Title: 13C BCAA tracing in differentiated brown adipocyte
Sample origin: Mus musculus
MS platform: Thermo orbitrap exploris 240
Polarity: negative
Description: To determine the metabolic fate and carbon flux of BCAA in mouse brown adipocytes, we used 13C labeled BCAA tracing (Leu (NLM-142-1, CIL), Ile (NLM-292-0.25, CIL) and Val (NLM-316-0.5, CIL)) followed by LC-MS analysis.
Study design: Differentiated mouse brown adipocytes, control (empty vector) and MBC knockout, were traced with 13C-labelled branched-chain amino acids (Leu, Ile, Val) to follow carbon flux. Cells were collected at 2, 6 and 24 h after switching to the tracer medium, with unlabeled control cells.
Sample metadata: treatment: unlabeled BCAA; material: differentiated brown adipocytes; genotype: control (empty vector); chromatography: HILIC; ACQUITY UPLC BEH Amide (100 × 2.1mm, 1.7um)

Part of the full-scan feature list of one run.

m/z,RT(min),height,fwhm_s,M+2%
351.999,1.70,3.9e5,10,-
79.957,1.70,2.9e5,4,-
323.010,1.70,2.0e5,6,-
487.867,1.70,1.2e5,19,-
333.885,1.70,1.1e5,5,-
370.993,1.70,1.1e5,9,-
294.978,1.70,9.5e4,16,-
202.074,1.72,1.1e6,7,-
188.947,1.72,8.1e5,11,-
366.999,1.72,6.9e5,13,66
202.051,1.72,5.4e5,22,-
190.944,1.72,5.2e5,10,-
353.996,1.72,2.4e5,10,-
192.955,1.72,1.7e5,5,-
225.037,1.72,1.5e5,10,-
325.007,1.72,1.3e5,8,-
198.017,1.72,1.3e5,11,-
356.009,1.72,1.2e5,6,-
300.979,1.72,1.1e5,9,-
289.980,1.72,9.2e4,18,-
276.930,1.72,7.9e4,19,-
193.072,1.73,4.3e5,9,-
614.831,1.73,1.2e5,12,-
358.007,1.73,9.3e4,5,-
133.051,1.75,1.1e6,5,-
272.952,1.75,8.8e5,23,16
179.056,1.75,2.0e5,20,-
248.080,1.75,1.4e5,35,-
109.041,1.76,1.4e5,27,-
200.018,1.78,1.3e5,8,-
352.957,1.78,7.9e4,8,-
235.974,1.79,1.1e5,43,-
257.078,1.79,7.5e4,7,-
193.026,1.80,1.0e5,7,-
205.087,1.80,8.1e4,7,-
149.061,1.82,1.2e5,14,-
167.054,1.83,3.7e5,24,-
433.039,1.83,9.7e4,11,-
149.046,1.85,2.5e5,8,-
431.042,1.85,1.3e5,11,-
278.125,1.85,1.0e5,11,-
211.036,1.85,9.8e4,16,-
169.049,1.85,7.7e4,14,-
179.989,1.89,5.4e5,12,-
365.066,1.91,4.4e5,8,-
247.059,1.91,4.2e5,10,-
357.130,1.91,8.7e4,8,-
250.033,1.93,1.0e5,10,-
359.077,1.93,8.9e4,7,-
407.146,1.94,3.4e5,7,-
119.947,1.94,3.2e5,17,-
143.991,1.94,2.4e5,12,-
261.044,1.94,8.1e4,11,-
270.083,1.95,1.9e5,9,-
343.103,1.95,1.8e5,8,-
240.036,1.95,1.1e5,18,-
210.974,1.97,8.3e5,2,-
243.064,1.97,5.9e5,5,32
116.973,1.97,1.8e5,11,-
169.027,1.97,1.5e5,4,-
332.059,1.97,1.5e5,7,-
223.020,1.97,1.4e5,32,-
134.047,1.97,1.2e5,10,-
257.080,1.97,8.1e4,11,-
149.046,1.98,5.6e5,4,-
309.119,1.98,3.1e5,9,-
257.103,1.98,2.2e5,10,-
421.125,1.98,2.0e5,4,-
405.089,1.98,2.0e5,5,-
353.110,1.98,1.5e5,5,-
249.098,1.98,1.1e5,10,-
389.091,1.98,1.0e5,6,-
272.991,1.98,9.9e4,3,-
285.075,1.98,9.3e4,3,-
194.049,1.98,8.6e4,30,-
184.038,1.98,8.3e4,6,-
301.093,1.98,7.8e4,7,-
93.035,1.98,7.8e4,7,-
237.098,1.98,7.5e4,21,-
171.103,2.00,6.5e5,8,-
183.103,2.00,5.9e5,4,-
135.045,2.00,5.8e5,4,-
310.902,2.00,5.6e5,17,-
256.961,2.00,5.6e5,17,-
233.924,2.00,5.5e5,16,-
270.995,2.00,5.2e5,6,-
379.027,2.00,5.0e5,5,-
374.894,2.00,4.6e5,14,-
323.086,2.00,4.2e5,5,-
161.003,2.00,3.8e5,17,-
199.134,2.00,3.5e5,3,-
177.077,2.00,3.4e5,9,-
234.922,2.00,3.3e5,16,-
319.061,2.00,3.2e5,5,-
292.892,2.00,2.8e5,17,-
296.082,2.00,2.7e5,9,-
434.861,2.00,2.4e5,15,-
255.124,2.00,2.2e5,15,-
227.093,2.00,2.1e5,8,-
447.134,2.00,1.9e5,8,-
